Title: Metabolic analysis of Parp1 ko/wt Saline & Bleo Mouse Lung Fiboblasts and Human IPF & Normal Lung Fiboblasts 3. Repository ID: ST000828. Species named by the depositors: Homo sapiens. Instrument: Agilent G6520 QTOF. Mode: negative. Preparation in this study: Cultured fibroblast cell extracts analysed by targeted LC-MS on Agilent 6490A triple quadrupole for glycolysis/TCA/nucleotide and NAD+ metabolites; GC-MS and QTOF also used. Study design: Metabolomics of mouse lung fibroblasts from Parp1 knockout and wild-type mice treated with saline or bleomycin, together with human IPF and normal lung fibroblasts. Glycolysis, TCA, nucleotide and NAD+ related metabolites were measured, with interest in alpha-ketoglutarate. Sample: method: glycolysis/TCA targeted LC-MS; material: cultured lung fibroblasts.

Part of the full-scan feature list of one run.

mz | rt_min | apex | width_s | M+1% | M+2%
151.052 | 0.20 | 1.4e3 | 21 | - | -
281.245 | 0.40 | 1.3e3 | 8 | - | -
241.216 | 0.41 | 1.7e3 | 34 | - | -
248.042 | 0.51 | 2.0e3 | 68 | - | -
171.136 | 0.53 | 1.9e3 | 33 | - | -
281.248 | 0.53 | 1.3e3 | 107 | - | -
116.969 | 0.66 | 1.3e3 | 10 | - | -
171.139 | 0.73 | 1.4e3 | 8 | - | -
137.890 | 0.81 | 1.3e3 | 6 | - | -
208.071 | 1.34 | 1.6e3 | 99 | - | -
417.073 | 1.39 | 1.2e3 | 50 | - | -
208.068 | 1.42 | 1.5e3 | 12 | - | -
154.944 | 1.44 | 1.4e3 | 11 | - | -
242.177 | 1.66 | 1.8e3 | 10 | - | -
426.358 | 1.67 | 2.8e3 | 7 | 30 | -
417.320 | 1.67 | 2.4e3 | 8 | 30 | -
402.313 | 1.67 | 1.8e3 | 9 | 27 | 43
941.001 | 1.67 | 1.5e3 | 15 | - | -
241.218 | 1.69 | 1.4e3 | 7 | - | -
409.309 | 1.69 | 1.3e3 | 7 | - | -
345.087 | 1.79 | 1.6e3 | 19 | - | -
176.044 | 1.80 | 2.1e3 | 77 | - | -
208.069 | 1.80 | 1.2e3 | 11 | - | -
248.043 | 1.82 | 2.2e3 | 23 | - | -
208.934 | 1.84 | 2.9e3 | 20 | - | -
210.931 | 1.85 | 1.4e3 | 21 | - | -
154.946 | 1.92 | 2.1e3 | 43 | - | -
571.493 | 1.92 | 1.3e3 | 9 | - | -
1062.017 | 1.95 | 1.9e3 | 30 | - | -
1031.013 | 1.95 | 1.2e3 | 36 | - | -
241.216 | 1.99 | 1.2e3 | 20 | - | -
403.315 | 1.99 | 1.2e3 | 36 | - | -
703.563 | 2.00 | 2.2e3 | 27 | 51 | -
395.272 | 2.02 | 1.2e3 | 13 | - | -
599.527 | 2.05 | 2.9e3 | 25 | - | -
404.308 | 2.05 | 1.8e3 | 40 | - | -
627.557 | 2.05 | 1.6e3 | 20 | 41 | -
571.495 | 2.05 | 1.4e3 | 27 | - | -
705.561 | 2.05 | 1.3e3 | 24 | - | -
601.526 | 2.05 | 1.2e3 | 27 | - | -
402.313 | 2.09 | 4.4e3 | 37 | - | -
241.215 | 2.10 | 1.3e3 | 9 | - | -
59.014 | 2.12 | 5.0e3 | 36 | - | -
439.298 | 2.14 | 1.4e3 | 38 | - | -
421.154 | 2.15 | 2.0e3 | 43 | - | -
704.568 | 2.17 | 1.3e3 | 25 | - | -
427.360 | 2.22 | 2.1e3 | 28 | - | -
417.320 | 2.25 | 6.6e3 | 30 | 30 | 5
336.326 | 2.25 | 4.8e3 | 20 | 31 | -
205.158 | 2.25 | 1.6e3 | 24 | - | -
223.027 | 2.27 | 6.7e3 | 14 | 23 | -
426.357 | 2.27 | 6.6e3 | 28 | - | -
461.345 | 2.27 | 1.7e3 | 28 | 41 | -
242.176 | 2.29 | 2.9e3 | 30 | - | -
366.336 | 2.29 | 1.3e3 | 23 | - | -
313.078 | 2.30 | 6.2e3 | 14 | 26 | -
239.059 | 2.32 | 9.4e3 | 14 | 24 | 14
91.022 | 2.32 | 1.4e3 | 13 | - | -
121.032 | 2.34 | 1.3e3 | 13 | - | -
165.040 | 2.35 | 6.9e3 | 13 | 20 | -
297.047 | 2.35 | 1.9e3 | 24 | - | -
149.009 | 2.35 | 1.7e3 | 12 | - | -
221.154 | 2.38 | 2.1e3 | 15 | 19 | -
393.276 | 2.40 | 3.3e3 | 40 | 32 | 40
372.303 | 2.42 | 1.3e3 | 37 | - | -
437.302 | 2.43 | 3.3e3 | 41 | 32 | -
176.991 | 2.43 | 1.3e3 | 29 | - | -
388.830 | 2.45 | 1.2e3 | 10 | - | -
426.789 | 2.45 | 1.2e3 | 7 | - | -
152.932 | 2.47 | 1.6e3 | 20 | - | -
248.041 | 2.47 | 1.5e3 | 10 | - | -
257.130 | 2.47 | 1.3e3 | 6 | - | -
119.036 | 2.48 | 3.3e5 | 21 | 7 | -
940.000 | 2.48 | 1.8e4 | 17 | 20 | -
727.992 | 2.48 | 1.8e4 | 17 | 17 | 3
982.994 | 2.48 | 1.7e4 | 45 | 23 | 5
966.996 | 2.48 | 1.5e4 | 79 | 21 | 6
855.977 | 2.48 | 1.5e4 | 20 | 17 | 38
827.986 | 2.48 | 5.7e3 | 21 | 23 | -
755.982 | 2.48 | 3.6e3 | 17 | 17 | 35
1005.969 | 2.48 | 2.7e3 | 34 | - | -
693.971 | 2.48 | 2.2e3 | 18 | - | -
593.977 | 2.48 | 1.3e3 | 17 | - | -
955.972 | 2.50 | 5.1e5 | 26 | 19 | 33
581.957 | 2.50 | 4.5e3 | 17 | 16 | -
715.972 | 2.50 | 3.1e3 | 15 | 23 | -
691.974 | 2.50 | 2.7e3 | 45 | - | -
151.054 | 2.50 | 2.6e3 | 8 | - | -
150.933 | 2.50 | 2.0e3 | 24 | - | -
116.970 | 2.50 | 1.9e3 | 21 | - | -
884.008 | 2.50 | 1.5e3 | 21 | 21 | -
305.246 | 2.50 | 1.2e3 | 19 | - | -
796.021 | 2.52 | 1.4e3 | 30 | 22 | -
996.011 | 2.53 | 1.9e5 | 44 | 21 | 4
116.927 | 2.53 | 8.4e3 | 8 | - | -
393.095 | 2.53 | 5.1e3 | 6 | 18 | 28
1007.994 | 2.53 | 2.0e3 | 34 | - | -
271.157 | 2.53 | 1.7e3 | 6 | - | -
357.931 | 2.53 | 1.7e3 | 18 | - | -
263.054 | 2.53 | 1.5e3 | 70 | - | -
897.019 | 2.53 | 1.4e3 | 33 | - | -
338.246 | 2.53 | 1.3e3 | 8 | - | -
305.250 | 2.53 | 1.2e3 | 11 | - | -
603.959 | 2.53 | 1.2e3 | 61 | - | -
369.243 | 2.55 | 2.7e3 | 9 | 38 | -
367.227 | 2.55 | 1.7e3 | 5 | - | -
357.121 | 2.55 | 1.4e3 | 13 | - | -
165.038 | 2.55 | 1.2e3 | 6 | - | -
394.096 | 2.55 | 1.2e3 | 9 | - | -
409.310 | 2.57 | 5.7e4 | 7 | 30 | 5
211.133 | 2.57 | 5.8e3 | 8 | 16 | -
233.153 | 2.57 | 4.2e3 | 8 | 15 | -
235.180 | 2.57 | 2.6e3 | 8 | - | -
121.035 | 2.57 | 1.9e3 | 9 | - | -
313.081 | 2.57 | 1.2e3 | 9 | - | -
171.137 | 2.58 | 2.4e3 | 83 | - | -
256.236 | 2.60 | 2.2e3 | 14 | - | -
132.899 | 2.60 | 1.4e3 | 30 | - | -
134.894 | 2.62 | 2.5e4 | 18 | 11 | 30
194.904 | 2.62 | 2.0e3 | 17 | - | -
409.090 | 2.65 | 2.0e3 | 15 | 26 | -
413.104 | 2.80 | 2.3e3 | 26 | - | -
411.106 | 2.85 | 6.1e3 | 25 | 24 | -
287.054 | 2.87 | 2.0e3 | 28 | - | -
375.130 | 2.92 | 2.1e3 | 24 | - | -
1042.040 | 3.03 | 1.5e3 | 58 | - | -
281.250 | 3.05 | 1.2e3 | 7 | - | -
176.987 | 3.08 | 1.3e3 | 9 | - | -
357.931 | 3.13 | 1.2e3 | 25 | - | -
978.975 | 3.13 | 1.1e3 | 206 | - | -
715.972 | 3.15 | 1.3e3 | 95 | - | -
253.216 | 3.20 | 1.3e3 | 62 | - | -
421.225 | 3.26 | 3.7e4 | 12 | 23 | 10
253.215 | 3.38 | 1.4e3 | 18 | - | -
135.894 | 3.41 | 1.6e3 | 159 | - | -
248.972 | 3.50 | 1.2e4 | 104 | - | -
250.143 | 3.53 | 1.8e3 | 9 | - | -
265.147 | 3.61 | 2.0e3 | 15 | 20 | -
217.002 | 3.66 | 3.3e3 | 121 | - | -
281.247 | 3.68 | 1.5e3 | 61 | - | -
247.040 | 3.69 | 2.4e4 | 217 | - | -
311.167 | 3.74 | 1.5e3 | 12 | 25 | -
209.066 | 3.79 | 9.3e3 | 73 | 11 | -
101.024 | 3.86 | 2.3e3 | 66 | - | -
263.051 | 3.89 | 1.2e3 | 36 | - | -
245.043 | 3.93 | 5.3e4 | 74 | - | -
248.043 | 3.93 | 3.0e3 | 185 | - | -
311.295 | 3.93 | 2.6e3 | 16 | 23 | -
427.125 | 4.01 | 4.2e3 | 48 | 23 | -
134.047 | 4.04 | 6.2e3 | 28 | - | -
1176.232 | 4.04 | 1.2e3 | 15 | - | -
89.024 | 4.06 | 1.8e3 | 51 | - | -
253.217 | 4.08 | 1.4e3 | 50 | - | -
59.014 | 4.09 | 4.6e3 | 113 | - | -
426.128 | 4.09 | 1.2e3 | 55 | - | -
246.046 | 4.11 | 4.9e3 | 69 | - | -
277.144 | 4.14 | 1.8e3 | 14 | - | -
283.264 | 4.16 | 3.7e5 | 16 | 19 | 2
379.250 | 4.17 | 7.3e3 | 17 | 28 | 14
319.240 | 4.22 | 1.3e3 | 16 | - | -
269.248 | 4.31 | 3.4e3 | 17 | 22 | -
281.248 | 4.32 | 2.0e3 | 41 | - | -
208.071 | 4.36 | 1.7e3 | 166 | - | -
171.101 | 4.37 | 1.3e3 | 73 | - | -
121.032 | 4.41 | 1.4e3 | 94 | - | -
305.019 | 4.44 | 1.2e3 | 30 | - | -
255.232 | 4.46 | 7.1e4 | 19 | 18 | 2
263.054 | 4.46 | 1.4e3 | 5 | - | -
351.220 | 4.49 | 1.8e3 | 18 | 23 | -
241.072 | 4.57 | 1.4e4 | 20 | 16 | -
241.216 | 4.61 | 3.0e3 | 31 | - | -
297.242 | 4.69 | 1.5e3 | 29 | - | -
121.035 | 4.69 | 1.2e3 | 8 | - | -
171.137 | 4.71 | 1.8e3 | 87 | - | -
116.969 | 4.72 | 1.3e3 | 16 | - | -
1008.002 | 4.72 | 1.2e3 | 49 | - | -
227.201 | 4.85 | 3.7e3 | 23 | - | -
881.027 | 5.05 | 1.3e3 | 12 | - | -
176.044 | 5.15 | 2.1e3 | 285 | - | -
121.032 | 5.17 | 1.2e3 | 59 | - | -
253.216 | 5.29 | 1.3e3 | 74 | - | -
199.169 | 5.32 | 2.2e3 | 22 | - | -
284.267 | 5.34 | 2.0e3 | 55 | - | -
209.067 | 5.34 | 1.3e3 | 43 | - | -
193.052 | 5.37 | 1.8e3 | 8 | - | -
171.135 | 5.38 | 1.5e3 | 11 | - | -
345.086 | 5.38 | 1.4e3 | 77 | - | -
208.073 | 5.45 | 1.3e3 | 5 | - | -
208.071 | 5.55 | 1.7e3 | 96 | - | -
281.248 | 5.55 | 1.5e3 | 33 | - | -
1008.002 | 5.65 | 1.3e3 | 148 | - | -
241.216 | 5.72 | 1.9e3 | 304 | - | -
248.045 | 5.73 | 1.9e3 | 12 | - | -
263.053 | 5.73 | 1.7e3 | 46 | - | -
261.057 | 5.88 | 5.9e3 | 403 | - | -
151.053 | 5.88 | 1.9e3 | 12 | - | -
227.198 | 5.88 | 1.7e3 | 8 | - | -
785.972 | 5.88 | 1.5e3 | 7 | - | -
897.015 | 5.88 | 1.4e3 | 8 | - | -
357.929 | 5.88 | 1.2e3 | 44 | - | -
